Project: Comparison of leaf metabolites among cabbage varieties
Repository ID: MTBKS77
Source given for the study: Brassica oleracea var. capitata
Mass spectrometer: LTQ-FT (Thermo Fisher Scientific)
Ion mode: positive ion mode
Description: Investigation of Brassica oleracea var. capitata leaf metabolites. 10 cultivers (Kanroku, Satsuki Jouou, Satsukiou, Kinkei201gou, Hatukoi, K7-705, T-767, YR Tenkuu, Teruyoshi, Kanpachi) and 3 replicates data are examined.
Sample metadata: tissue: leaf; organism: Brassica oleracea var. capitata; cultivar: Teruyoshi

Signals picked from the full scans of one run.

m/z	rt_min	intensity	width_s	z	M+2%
469.348	22.67	7.0e3	19	-	-
249.206	22.69	1.8e4	28	-	-
1140.654	22.71	1.2e4	61	-	-
198.185	22.71	8.0e3	12	-	-
810.954	22.71	7.3e3	72	-	-
495.114	22.74	2.1e4	23	-	-
541.279	22.74	1.7e4	13	-	-
236.185	22.74	8.9e3	11	-	-
493.117	22.77	2.1e4	16	-	-
199.029	22.77	1.2e4	13	-	-
539.622	22.80	1.3e4	11	-	-
198.185	22.83	1.2e4	31	-	-
143.117	22.83	8.7e3	11	-	-
379.044	22.87	1.0e4	48	-	-
1123.603	22.87	8.4e3	11	-	-
249.206	22.90	2.0e4	13	-	-
1495.792	22.90	1.8e4	230	-	-
309.997	22.90	9.9e3	19	-	-
351.155	22.93	2.9e4	7	-	-
320.112	22.93	2.2e4	9	-	-
914.349	22.93	2.1e4	11	-	-
962.959	22.93	1.9e4	13	2	-
382.029	22.93	1.8e4	13	-	-
633.168	22.93	1.8e4	10	-	-
611.176	22.93	1.6e4	8	-	-
611.199	22.93	1.5e4	7	-	-
500.177	22.96	2.3e4	10	-	-
681.127	22.96	1.9e4	8	-	-
1101.735	22.96	9.3e3	30	-	-
394.119	22.96	7.0e3	9	-	-
914.319	22.98	2.3e4	13	1	-
683.125	22.98	2.1e4	15	-	-
324.131	22.98	1.3e4	11	-	-
323.110	22.98	1.1e4	11	-	-
394.110	23.01	1.5e4	15	-	-
1125.684	23.04	2.3e4	47	-	-
224.185	23.09	1.6e4	32	-	-
1102.623	23.09	8.7e3	27	-	-
308.000	23.12	1.5e4	69	-	-
320.106	23.12	1.1e4	15	-	-
470.356	23.15	2.5e4	25	-	-
541.280	23.15	1.3e4	31	-	-
609.236	23.18	8.1e3	20	-	-
610.273	23.22	1.9e4	27	-	-
249.206	23.22	1.7e4	29	-	-
199.029	23.25	1.1e4	11	-	-
607.265	23.25	9.0e3	47	-	-
1118.765	23.25	8.3e3	18	-	-
336.105	23.28	2.7e4	16	-	-
223.504	23.28	9.0e3	20	-	-
532.166	23.33	1.9e4	9	-	-
309.997	23.33	1.2e4	13	-	-
391.284	23.33	9.2e3	62	-	-
470.356	23.36	2.8e4	47	-	-
353.131	23.39	3.3e4	12	-	-
688.234	23.39	3.1e4	9	-	-
944.381	23.39	2.9e4	11	-	-
353.126	23.39	2.8e4	9	-	-
711.138	23.39	2.0e4	8	-	-
336.100	23.39	1.9e4	9	-	-
610.211	23.39	1.4e4	16	-	-
408.071	23.42	2.3e4	8	-	-
353.138	23.42	1.6e4	9	-	-
391.035	23.42	1.1e4	8	-	-
294.264	23.42	9.0e3	43	-	-
818.913	23.45	2.1e4	52	-	-
224.185	23.45	1.8e4	19	-	-
810.954	23.45	8.9e3	41	-	-
199.029	23.52	1.2e4	65	-	-
198.185	23.52	1.2e4	19	-	-
1123.600	23.60	8.9e3	51	-	-
309.997	23.60	8.6e3	21	-	-
469.347	23.64	1.2e4	35	-	-
469.339	23.64	9.1e3	45	-	-
381.035	23.67	2.2e4	20	-	-
541.280	23.67	1.8e4	13	-	-
223.501	23.67	8.2e3	26	-	-
812.420	23.71	1.2e4	22	-	-
142.097	23.71	1.1e4	22	-	-
610.304	23.71	9.4e3	42	-	-
224.185	23.74	1.7e4	15	-	-
1118.763	23.74	9.2e3	27	-	-
223.502	23.79	7.6e3	32	-	-
469.361	23.79	6.4e3	42	-	-
726.359	23.83	2.1e4	30	-	-
382.029	23.83	2.0e4	43	-	-
249.206	23.83	1.7e4	25	-	-
612.288	23.86	1.1e4	17	-	-
834.907	23.86	1.0e4	19	-	-
551.853	23.89	1.5e4	78	-	-
611.262	23.89	7.0e3	23	-	-
1495.812	23.93	1.5e4	29	-	-
235.184	23.93	1.4e4	19	-	-
278.045	23.93	6.8e3	29	-	-
1146.671	23.93	5.2e3	17	-	-
405.068	24.05	2.0e4	8	-	-
224.185	24.05	1.6e4	17	-	-
308.000	24.05	1.5e4	66	-	-
531.170	24.08	3.8e4	13	-	-
772.265	24.08	2.9e4	15	1	-
407.056	24.08	2.7e4	8	-	-
551.351	24.08	2.3e4	40	-	-
382.029	24.08	1.9e4	32	-	-
249.206	24.08	1.2e4	10	-	-
422.075	24.08	1.1e4	17	-	-
1121.730	24.12	1.7e4	31	-	-
1119.767	24.12	8.3e3	82	-	-
379.043	24.12	7.1e3	24	-	-
540.927	24.12	7.0e3	27	-	-
378.017	24.12	5.7e3	51	-	-
381.035	24.15	2.5e4	26	-	-
540.939	24.15	1.6e4	20	-	-
380.037	24.18	1.5e4	17	-	-
469.347	24.18	8.3e3	38	-	-
1118.764	24.18	6.4e3	20	-	-
474.233	24.23	3.9e4	9	-	-
381.027	24.23	6.8e3	15	-	-
726.359	24.27	2.1e4	19	-	-
1146.752	24.30	2.0e4	90	-	-
811.901	24.30	1.8e4	57	-	-
142.097	24.30	1.0e4	44	-	-
324.207	24.33	9.1e3	72	-	-
239.212	24.33	7.3e3	30	-	-
1102.620	24.37	7.6e3	39	-	-
810.452	24.40	1.1e4	69	2	-
611.263	24.49	8.2e3	14	-	-
382.029	24.52	2.4e4	31	-	-
610.273	24.52	2.1e4	36	-	-
249.206	24.52	1.5e4	23	-	-
1140.654	24.52	1.3e4	34	-	-
610.295	24.52	1.0e4	13	-	-
195.087	24.52	9.5e3	145	-	-
1124.598	24.52	8.1e3	44	-	-
267.236	24.55	6.4e3	28	-	-
359.752	24.61	1.4e4	7	-	-
359.749	24.69	1.5e4	36	-	-
612.288	24.69	1.3e4	40	-	-
1123.601	24.69	1.1e4	20	-	-
269.814	24.72	1.1e4	25	-	-
380.022	24.78	2.2e4	422	-	-
199.029	24.78	1.4e4	32	-	-
812.418	24.82	1.4e4	86	-	-
308.000	24.82	1.2e4	21	-	-
469.339	24.82	9.9e3	68	-	-
381.035	24.85	2.6e4	42	-	-
249.206	24.85	1.7e4	15	-	-
1101.765	24.94	7.1e3	13	-	-
198.185	24.97	7.7e3	20	-	-
811.439	25.00	8.6e3	95	-	-
625.163	25.04	3.2e4	11	-	-
528.179	25.04	3.1e4	11	-	-
142.097	25.04	1.0e4	9	-	-
308.000	25.07	1.0e4	18	-	-
610.305	25.07	8.9e3	114	-	-
382.029	25.12	1.8e4	49	-	-
1119.767	25.12	7.4e3	20	-	-
142.097	25.19	1.4e4	15	-	-
978.296	25.19	1.1e4	10	-	-
223.503	25.19	1.0e4	33	-	-
978.263	25.22	2.8e4	10	1	-
199.029	25.22	1.3e4	28	-	-
1101.765	25.22	6.1e3	23	-	-
495.113	25.26	1.9e4	47	-	-
249.206	25.29	1.8e4	28	-	-
811.878	25.29	9.6e3	72	-	-
381.035	25.38	2.7e4	28	-	-
376.021	25.38	6.6e3	24	-	-
541.281	25.41	2.1e4	39	-	-
308.000	25.41	1.4e4	28	-	-
223.498	25.47	1.0e4	57	-	-
391.284	25.47	8.3e3	33	-	-
199.029	25.51	1.0e4	11	-	-
1102.621	25.51	1.0e4	121	-	-
540.593	25.51	8.8e3	64	-	-
810.954	25.51	8.4e3	33	-	-
360.150	25.51	6.1e3	27	-	-
737.228	25.60	3.5e4	19	1	-
380.036	25.60	1.7e4	48	-	-
142.097	25.60	9.4e3	18	-	-
610.211	25.63	1.9e4	24	1	-
249.206	25.63	1.6e4	72	-	-
309.997	25.63	1.4e4	91	-	-
359.750	25.63	1.3e4	10	-	-
1123.598	25.63	1.2e4	16	-	-
198.185	25.67	1.1e4	23	-	-
818.369	25.67	5.3e3	8	-	-
378.016	25.70	5.6e3	48	-	-
978.321	25.73	1.2e4	13	-	-
811.440	25.78	7.5e3	33	-	-
235.186	25.82	6.2e3	26	-	-
1132.739	25.89	1.1e4	49	-	-
142.097	25.89	1.0e4	61	-	-
1119.766	25.89	8.1e3	23	-	-
224.185	25.92	2.0e4	13	-	-
540.927	25.95	6.9e3	24	-	-
382.028	26.00	2.1e4	19	-	-
308.000	26.03	1.4e4	26	-	-
469.361	26.03	7.5e3	13	-	-
143.118	26.03	6.7e3	24	-	-
199.029	26.07	1.2e4	32	-	-
1123.717	26.07	5.0e3	19	-	-
1133.745	26.10	6.8e3	10	-	-
495.113	26.14	1.6e4	45	-	-
1119.648	26.14	1.4e4	109	-	-
377.046	26.14	8.0e3	19	-	-
306.097	26.17	1.6e4	13	-	-
610.295	26.17	1.4e4	27	-	-
609.234	26.17	6.6e3	38	-	-
726.323	26.17	6.2e3	20	-	-
382.029	26.22	2.0e4	15	-	-
195.087	26.22	1.1e4	69	-	-
143.118	26.22	7.3e3	17	-	-
541.281	26.26	2.7e4	42	-	-
610.273	26.26	1.8e4	38	-	-
1123.606	26.26	8.5e3	18	-	-
430.170	26.29	3.3e4	8	-	-
267.236	26.29	6.2e3	15	-	-
378.018	26.29	6.0e3	43	-	-
1118.764	26.32	1.1e4	62	-	-
540.593	26.32	8.5e3	35	-	-
379.043	26.32	6.5e3	27	-	-
1147.756	26.36	1.5e4	58	-	-
612.289	26.36	1.0e4	67	-	-
811.902	26.39	7.4e3	13	-	-
611.276	26.39	7.3e3	20	-	-
224.185	26.44	3.1e4	11	-	-
381.035	26.48	2.7e4	25	-	-
470.356	26.48	2.7e4	99	-	-
308.000	26.48	1.5e4	27	-	-
1132.739	26.48	1.0e4	38	-	-
640.286	26.48	6.1e3	20	-	-
541.263	26.48	5.6e3	11	-	-
811.904	26.51	1.1e4	27	-	-
382.029	26.55	2.2e4	31	-	-
224.182	26.55	8.6e3	15	-	-
834.407	26.55	7.9e3	17	-	-
625.163	26.58	2.2e4	9	-	-
309.997	26.58	1.1e4	24	-	-
540.603	26.58	8.7e3	20	-	-
266.230	26.62	1.5e4	25	-	-
810.955	26.67	1.1e4	36	-	-
235.173	26.67	8.0e3	107	-	-
199.029	26.70	1.6e4	95	-	-
223.494	26.70	9.4e3	46	-	-
377.047	26.70	7.3e3	23	-	-
611.264	26.70	6.7e3	17	-	-
249.206	26.77	1.7e4	32	-	-
143.118	26.77	9.3e3	15	-	-
612.207	26.80	2.5e4	296	-	-
470.356	26.89	2.2e4	11	-	-
336.107	26.92	2.3e4	8	-	-
469.366	26.92	5.6e3	11	-	-
381.035	26.96	2.7e4	44	-	-
309.997	26.96	1.2e4	74	-	-
559.341	26.99	6.6e3	31	-	-
1119.768	27.03	8.6e3	13	-	-
811.918	27.06	3.4e4	312	-	-
382.029	27.06	2.2e4	27	-	-
308.000	27.06	1.8e4	34	-	-
469.339	27.06	9.9e3	25	-	-
241.074	27.06	9.5e3	57	-	-
811.439	27.11	7.5e3	38	-	-
812.417	27.18	1.3e4	18	-	-
540.604	27.18	8.3e3	15	-	-
1101.736	27.18	5.7e3	22	-	-
811.376	27.21	2.0e4	468	-	-
607.264	27.21	1.8e4	25	-	-
380.041	27.21	8.6e3	40	-	-
249.206	27.25	1.6e4	27	-	-
810.453	27.25	9.8e3	100	-	-
224.185	27.28	1.8e4	11	-	-
198.185	27.28	1.1e4	40	-	-
818.396	27.28	9.5e3	36	-	-
381.035	27.33	3.1e4	9	-	-
308.000	27.37	1.7e4	31	-	-
819.413	27.37	8.9e3	15	-	-
376.022	27.40	4.7e3	23	-	-
382.029	27.47	2.5e4	45	-	-
224.185	27.47	1.7e4	9	-	-
834.406	27.47	1.2e4	17	-	-
249.206	27.50	1.8e4	17	-	-
540.604	27.50	1.3e4	11	-	-
1133.741	27.55	1.0e4	15	-	-
377.046	27.55	8.4e3	46	-	-
143.118	27.55	7.2e3	15	-	-
1119.767	27.59	9.6e3	25	-	-
391.284	27.59	9.5e3	16	-	-
1132.737	27.66	1.3e4	40	-	-
1102.625	27.66	9.2e3	45	-	-
612.289	27.69	1.0e4	11	-	-
811.902	27.73	1.5e4	144	-	-
379.029	27.73	1.4e4	55	-	-
540.593	27.73	9.0e3	29	-	-
224.185	27.78	1.7e4	20	-	-
198.185	27.78	1.2e4	76	-	-
249.206	27.81	1.6e4	15	-	-
811.461	27.81	4.3e3	9	-	-
381.035	27.85	3.1e4	22	-	-
470.356	27.85	2.8e4	71	-	-
101.071	27.85	7.8e3	24	-	-
1101.767	27.85	5.7e3	15	-	-
610.295	27.88	1.3e4	31	-	-
1118.763	27.88	1.0e4	23	-	-
142.097	27.88	1.0e4	25	-	-
308.000	27.91	1.7e4	82	-	-
199.029	27.91	1.2e4	17	-	-
241.074	27.91	1.1e4	38	-	-
376.020	27.91	5.4e3	25	-	-
1147.755	27.95	1.2e4	42	-	-
469.348	27.95	8.6e3	59	-	-
609.235	27.95	8.1e3	80	-	-
224.185	28.00	1.5e4	11	-	-
1118.790	28.00	5.7e3	29	-	-
267.236	28.03	9.2e3	29	-	-
381.035	28.07	2.7e4	23	-	-
810.954	28.07	7.0e3	44	-	-
812.417	28.14	1.3e4	57	-	-
540.928	28.14	9.8e3	51	-	-
223.496	28.17	1.2e4	36	-	-
811.438	28.17	7.3e3	29	-	-
380.036	28.22	1.4e4	16	-	-
199.029	28.22	9.8e3	20	-	-
1124.605	28.22	6.1e3	29	-	-
1103.637	28.22	5.6e3	15	-	-
1123.718	28.26	8.5e3	53	-	-
378.017	28.26	6.3e3	45	-	-
309.997	28.32	1.3e4	78	-	-
818.395	28.32	9.7e3	59	-	-
376.161	28.32	5.3e3	15	-	-
382.029	28.36	2.3e4	27	-	-
540.605	28.36	1.5e4	13	-	-
223.499	28.39	8.8e3	15	-	-
223.493	28.48	7.7e3	21	-	-
611.263	28.48	7.7e3	49	-	-
377.047	28.51	8.5e3	36	-	-
235.186	28.51	6.1e3	16	-	-
207.159	28.51	5.4e3	17	-	-
611.214	28.58	6.7e3	21	-	-
811.438	28.61	9.0e3	13	-	-
235.173	28.66	6.7e3	34	-	-
1124.595	28.66	6.4e3	13	-	-
382.029	28.70	2.0e4	23	-	-
812.418	28.70	1.9e4	38	-	-
239.212	28.70	8.4e3	15	-	-
376.020	28.70	5.9e3	24	-	-
224.185	28.73	1.7e4	27	-	-
199.029	28.73	9.6e3	21	-	-
143.118	28.73	7.2e3	34	-	-
609.234	28.77	1.0e4	42	-	-
469.339	28.77	8.7e3	21	-	-
811.400	28.80	3.2e4	22	-	-
249.206	28.83	1.7e4	78	-	-
810.452	28.83	1.1e4	19	-	-
612.288	28.88	1.1e4	72	-	-
199.029	29.02	1.2e4	49	-	-
540.603	29.02	1.1e4	18	-	-
241.074	29.06	1.3e4	72	-	-
811.021	29.06	6.1e3	11	-	-
381.035	29.11	3.0e4	15	-	-
469.339	29.11	9.6e3	47	-	-
224.185	29.14	1.8e4	45	-	-
1104.705	29.14	7.2e3	22	-	-
811.877	29.17	1.1e4	96	-	-
381.026	29.21	7.5e3	13	-	-
381.035	29.27	3.4e4	31	-	-
308.000	29.27	1.5e4	20	-	-
470.342	29.27	8.0e3	22	-	-
610.273	29.33	2.0e4	51	-	-
267.236	29.33	5.9e3	24	-	-
493.116	29.36	1.3e4	110	-	-
1124.600	29.39	7.2e3	40	-	-
376.022	29.39	6.2e3	13	-	-
195.087	29.43	1.2e4	32	-	-
223.491	29.43	9.7e3	29	-	-
1147.759	29.46	1.0e4	16	-	-
223.492	29.50	8.4e3	15	-	-
380.022	29.58	2.2e4	244	-	-
1101.764	29.68	7.8e3	49	-	-
380.051	29.68	5.9e3	24	-	-
241.074	29.72	1.6e4	22	-	-
315.093	29.72	6.8e3	30	-	-
382.029	29.77	2.3e4	60	-	-
309.997	29.77	1.4e4	32	-	-
249.206	29.80	1.5e4	15	-	-
540.622	29.80	8.1e3	15	-	-
382.029	29.87	2.3e4	19	-	-
224.185	29.87	1.7e4	18	-	-
308.000	29.87	1.5e4	13	-	-
379.030	29.87	1.1e4	20	-	-
199.029	29.87	1.1e4	17	-	-
378.017	29.87	6.5e3	15	-	-
236.177	29.87	6.1e3	32	-	-
391.284	29.90	8.6e3	17	-	-
249.206	29.93	1.6e4	9	-	-
241.074	29.93	1.5e4	26	-	-
309.997	29.99	1.2e4	11	-	-
235.173	29.99	8.2e3	126	-	-
843.453	30.02	1.4e4	13	-	-
819.413	30.02	8.7e3	20	-	-
376.020	30.02	7.2e3	44	-	-
